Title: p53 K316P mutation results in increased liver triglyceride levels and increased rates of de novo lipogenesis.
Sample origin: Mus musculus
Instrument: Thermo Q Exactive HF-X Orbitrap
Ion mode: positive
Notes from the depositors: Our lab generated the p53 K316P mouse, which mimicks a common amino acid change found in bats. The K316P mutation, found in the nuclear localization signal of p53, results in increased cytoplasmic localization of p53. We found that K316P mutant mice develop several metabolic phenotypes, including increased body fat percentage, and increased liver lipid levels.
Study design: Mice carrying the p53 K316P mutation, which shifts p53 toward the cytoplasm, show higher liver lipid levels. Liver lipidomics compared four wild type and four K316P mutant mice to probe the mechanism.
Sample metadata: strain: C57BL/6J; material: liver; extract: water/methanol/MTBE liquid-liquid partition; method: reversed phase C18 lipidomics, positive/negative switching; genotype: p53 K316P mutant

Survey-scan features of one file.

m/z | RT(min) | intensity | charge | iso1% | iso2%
806.508 | 6.97 | 2.6e6 | 1 | 61 | 15
203.143 | 6.97 | 1.4e6 | 1 | 19 | -
828.564 | 6.97 | 1.1e6 | 1 | 57 | 25
784.527 | 6.97 | 5.7e5 | 1 | 52 | -
368.425 | 6.99 | 1.7e7 | 1 | 26 | -
411.345 | 6.99 | 7.6e5 | 1 | 22 | -
656.508 | 6.99 | 5.6e5 | 1 | 47 | -
772.615 | 6.99 | 5.3e5 | - | - | -
510.453 | 6.99 | 4.3e5 | 1 | 37 | -
467.373 | 6.99 | 4.2e5 | - | - | -
484.437 | 7.01 | 1.1e6 | 1 | 29 | -
661.466 | 7.01 | 1.0e6 | 1 | 46 | -
772.655 | 7.01 | 5.0e5 | 1 | 52 | -
506.458 | 7.01 | 4.4e5 | 1 | 37 | -
460.377 | 7.03 | 1.3e6 | 1 | 29 | -
546.450 | 7.03 | 1.0e6 | 1 | 38 | -
354.410 | 7.07 | 6.4e6 | 1 | 26 | 3
775.568 | 7.10 | 4.3e5 | - | - | -
772.549 | 7.16 | 8.6e5 | 1 | 55 | -
340.394 | 7.20 | 8.4e6 | 1 | 26 | 3
385.274 | 7.22 | 1.2e7 | 1 | 27 | 4
889.499 | 7.22 | 4.4e6 | 1 | 59 | 20
884.544 | 7.22 | 3.6e6 | 1 | 63 | 17
867.517 | 7.22 | 3.2e6 | 1 | 57 | 18
911.481 | 7.22 | 2.3e6 | 1 | 59 | 14
905.471 | 7.22 | 7.1e5 | 1 | 55 | -
849.507 | 7.22 | 5.5e5 | 1 | 69 | -
695.503 | 7.22 | 4.7e5 | 1 | 59 | -
816.575 | 7.24 | 8.1e5 | 1 | 59 | -
927.456 | 7.24 | 4.7e5 | 1 | 54 | -
840.575 | 7.27 | 5.5e5 | 1 | 54 | -
721.487 | 7.27 | 4.8e5 | - | - | -
572.466 | 7.29 | 4.8e5 | 1 | 48 | -
804.555 | 7.29 | 3.9e5 | 1 | 69 | -
441.298 | 7.31 | 2.0e6 | 1 | 30 | -
326.378 | 7.31 | 1.9e6 | 1 | 25 | -
616.491 | 7.31 | 1.6e6 | 1 | 36 | -
774.564 | 7.31 | 9.0e5 | - | - | -
590.476 | 7.31 | 7.3e5 | 1 | 34 | -
487.231 | 7.31 | 6.5e5 | 1 | 26 | -
443.205 | 7.31 | 4.4e5 | - | - | -
756.555 | 7.31 | 4.4e5 | - | - | -
429.319 | 7.31 | 4.1e5 | - | - | -
624.448 | 7.31 | 3.9e5 | - | - | -
338.342 | 7.33 | 2.0e7 | 1 | 24 | 3
675.677 | 7.33 | 2.8e6 | 1 | 46 | 10
360.324 | 7.33 | 2.3e6 | 1 | 22 | -
321.315 | 7.33 | 1.5e6 | 1 | 24 | -
606.449 | 7.33 | 1.5e6 | 1 | 43 | -
344.350 | 7.33 | 1.1e6 | 1 | 21 | -
531.258 | 7.33 | 6.9e5 | - | - | -
266.173 | 7.33 | 6.8e5 | - | - | -
437.194 | 7.33 | 5.1e5 | - | - | -
303.305 | 7.33 | 5.0e5 | - | - | -
419.316 | 7.33 | 4.6e5 | 1 | 32 | -
575.284 | 7.33 | 4.5e5 | - | - | -
619.311 | 7.33 | 4.4e5 | - | - | -
780.555 | 7.33 | 4.3e5 | 1 | 65 | -
649.661 | 7.33 | 4.3e5 | - | - | -
370.405 | 7.35 | 4.1e6 | 1 | 27 | -
493.350 | 7.35 | 1.3e6 | 1 | 29 | -
488.395 | 7.35 | 4.3e5 | 1 | 30 | -
602.416 | 7.35 | 4.1e5 | 1 | 43 | -
580.434 | 7.38 | 5.1e6 | 1 | 33 | 8
598.481 | 7.40 | 4.8e5 | 1 | 40 | -
425.360 | 7.41 | 6.0e5 | 1 | 23 | -
772.549 | 7.44 | 9.1e5 | 1 | 57 | -
312.326 | 7.46 | 3.3e6 | 1 | 23 | -
361.274 | 7.46 | 1.3e6 | 1 | 26 | -
865.500 | 7.46 | 1.1e6 | 1 | 52 | -
887.482 | 7.46 | 7.9e5 | 1 | 50 | -
860.545 | 7.46 | 7.8e5 | 1 | 56 | -
387.290 | 7.52 | 5.7e5 | - | - | -
891.516 | 7.52 | 4.5e5 | 1 | 64 | -
826.539 | 7.55 | 1.7e6 | 1 | 57 | -
823.568 | 7.55 | 1.5e6 | - | - | -
776.233 | 7.55 | 4.2e5 | - | - | -
480.278 | 7.60 | 1.4e6 | 1 | 31 | -
726.611 | 7.60 | 1.1e6 | 1 | 46 | -
421.379 | 7.60 | 6.9e5 | - | - | -
728.625 | 7.60 | 5.0e5 | - | - | -
756.621 | 7.60 | 4.8e5 | 1 | 49 | -
810.527 | 7.60 | 4.3e5 | 1 | 37 | -
462.267 | 7.62 | 7.4e5 | 1 | 35 | -
801.505 | 7.62 | 6.8e5 | - | - | -
788.548 | 7.62 | 3.9e5 | - | - | -
385.274 | 7.64 | 8.2e6 | 1 | 24 | -
337.274 | 7.64 | 7.5e6 | 1 | 23 | -
841.499 | 7.64 | 6.5e6 | 1 | 46 | 12
819.517 | 7.64 | 3.7e6 | 1 | 47 | 13
836.543 | 7.64 | 3.7e6 | 1 | 47 | 16
863.481 | 7.64 | 3.2e6 | 1 | 47 | -
857.470 | 7.64 | 9.6e5 | 1 | 43 | -
647.503 | 7.64 | 7.9e5 | 1 | 37 | -
724.596 | 7.64 | 6.2e5 | 1 | 53 | -
770.533 | 7.64 | 6.1e5 | 1 | 38 | -
806.710 | 7.64 | 5.8e5 | - | - | -
835.760 | 7.64 | 5.7e5 | 1 | 55 | -
748.656 | 7.64 | 5.7e5 | 1 | 45 | -
879.455 | 7.64 | 5.4e5 | 1 | 49 | -
503.372 | 7.64 | 4.5e5 | - | - | -
705.491 | 7.64 | 3.9e5 | - | - | -
1016.552 | 7.66 | 1.5e7 | 1 | 80 | 33
1030.567 | 7.66 | 1.1e7 | 1 | 85 | 32
435.395 | 7.66 | 2.4e6 | 1 | 30 | -
770.640 | 7.66 | 2.0e6 | 1 | 44 | 9
740.627 | 7.66 | 1.7e6 | 1 | 54 | 17
738.612 | 7.66 | 1.2e6 | 1 | 37 | -
1002.537 | 7.66 | 1.1e6 | 1 | 91 | 25
849.777 | 7.66 | 6.0e5 | 1 | 67 | -
807.707 | 7.66 | 5.2e5 | 1 | 44 | -
802.594 | 7.66 | 4.7e5 | - | - | -
505.423 | 7.66 | 4.5e5 | - | - | -
667.479 | 7.66 | 4.0e5 | - | - | -
987.500 | 7.69 | 9.0e6 | 1 | 98 | 37
951.429 | 7.69 | 4.3e6 | 1 | 71 | 26
973.484 | 7.69 | 3.3e6 | 1 | 81 | 36
967.402 | 7.69 | 2.1e6 | 1 | 70 | 28
455.314 | 7.69 | 8.8e5 | 1 | 30 | -
284.331 | 7.69 | 7.8e5 | - | - | -
326.342 | 7.69 | 6.7e5 | - | - | -
1028.552 | 7.69 | 4.5e5 | 1 | 96 | -
449.373 | 7.69 | 4.3e5 | - | - | -
816.574 | 7.69 | 4.1e5 | - | - | -
433.379 | 7.71 | 5.1e5 | - | - | -
833.782 | 7.71 | 4.4e5 | 1 | 56 | -
714.650 | 7.71 | 4.2e5 | 1 | 49 | -
754.643 | 7.73 | 4.1e6 | 1 | 51 | 11
752.628 | 7.73 | 1.9e6 | 1 | 54 | -
599.512 | 7.73 | 1.1e6 | - | - | -
819.767 | 7.73 | 5.0e5 | 1 | 48 | -
791.713 | 7.73 | 4.2e5 | - | - | -
822.565 | 7.75 | 3.0e6 | - | - | -
780.518 | 7.75 | 7.7e5 | 1 | 46 | -
366.373 | 7.78 | 4.9e5 | - | - | -
784.492 | 7.80 | 7.8e5 | 1 | 50 | -
796.551 | 7.80 | 7.7e5 | 1 | 49 | -
604.461 | 7.80 | 4.9e5 | 1 | 47 | -
798.565 | 7.83 | 1.8e6 | 1 | 50 | -
768.659 | 7.83 | 6.0e5 | 1 | 58 | -
726.506 | 7.83 | 5.0e5 | 1 | 48 | -
387.290 | 7.85 | 1.5e6 | 1 | 20 | -
891.515 | 7.85 | 8.9e5 | 1 | 55 | -
869.534 | 7.85 | 5.7e5 | 1 | 47 | -
886.560 | 7.85 | 5.4e5 | 1 | 65 | -
824.523 | 7.85 | 4.9e5 | - | - | -
913.497 | 7.85 | 4.3e5 | - | - | -
653.442 | 7.87 | 1.6e6 | 1 | 49 | -
361.274 | 7.87 | 1.4e6 | - | - | -
817.500 | 7.87 | 1.3e6 | 1 | 45 | -
740.548 | 7.87 | 7.0e5 | 1 | 47 | -
839.482 | 7.87 | 6.5e5 | 1 | 58 | -
812.544 | 7.87 | 5.8e5 | 1 | 32 | -
795.517 | 7.87 | 5.5e5 | - | - | -
363.290 | 7.87 | 4.9e5 | - | - | -
670.469 | 7.87 | 4.4e5 | 1 | 46 | -
852.555 | 7.90 | 4.3e6 | 1 | 58 | 17
776.576 | 7.90 | 5.0e5 | - | - | -
449.411 | 7.90 | 3.9e5 | - | - | -
592.470 | 7.92 | 4.6e5 | - | - | -
606.477 | 7.94 | 1.1e6 | 1 | 36 | -
578.515 | 7.94 | 6.7e5 | 1 | 32 | -
802.539 | 7.97 | 5.1e6 | 1 | 53 | -
548.465 | 7.97 | 2.8e6 | 1 | 34 | 7
508.473 | 7.97 | 1.3e6 | 1 | 39 | -
594.450 | 7.97 | 1.1e6 | 1 | 37 | -
566.455 | 7.97 | 9.3e5 | 1 | 35 | -
776.524 | 7.97 | 6.4e5 | 1 | 51 | -
774.564 | 7.99 | 1.6e6 | 1 | 49 | -
702.507 | 8.01 | 1.1e6 | 1 | 61 | 21
788.547 | 8.01 | 5.5e5 | 1 | 53 | -
337.274 | 8.03 | 5.5e6 | 1 | 23 | -
800.521 | 8.03 | 2.7e6 | 1 | 51 | -
793.499 | 8.03 | 2.2e6 | 1 | 41 | -
815.482 | 8.03 | 1.1e6 | 1 | 71 | -
771.517 | 8.03 | 6.3e5 | - | - | -
825.584 | 8.03 | 5.1e5 | - | - | -
809.471 | 8.03 | 3.8e5 | - | - | -
574.481 | 8.06 | 9.8e6 | 1 | 36 | -
534.489 | 8.06 | 5.5e6 | 1 | 37 | 7
590.455 | 8.06 | 1.4e6 | 1 | 36 | -
596.537 | 8.06 | 4.8e5 | - | - | -
689.494 | 8.06 | 4.0e5 | - | - | -
856.513 | 8.08 | 3.7e6 | 1 | 52 | 16
671.504 | 8.08 | 1.8e6 | 1 | 53 | 15
878.496 | 8.08 | 9.9e5 | 1 | 48 | -
900.477 | 8.08 | 4.3e5 | 1 | 59 | -
850.536 | 8.11 | 3.8e6 | 1 | 54 | -
725.532 | 8.11 | 5.6e5 | 1 | 58 | -
867.511 | 8.11 | 5.2e5 | 1 | 50 | -
800.579 | 8.13 | 1.7e6 | 1 | 43 | -
430.380 | 8.13 | 1.7e6 | 1 | 33 | -
429.373 | 8.13 | 1.2e6 | - | - | -
810.508 | 8.13 | 9.8e5 | 1 | 57 | -
767.542 | 8.13 | 6.5e5 | - | - | -
752.523 | 8.16 | 2.2e6 | 1 | 56 | -
469.329 | 8.16 | 1.0e6 | - | - | -
469.366 | 8.16 | 7.4e5 | 1 | 37 | -
512.468 | 8.16 | 6.4e5 | 1 | 35 | -
754.644 | 8.18 | 2.3e6 | 1 | 46 | 15
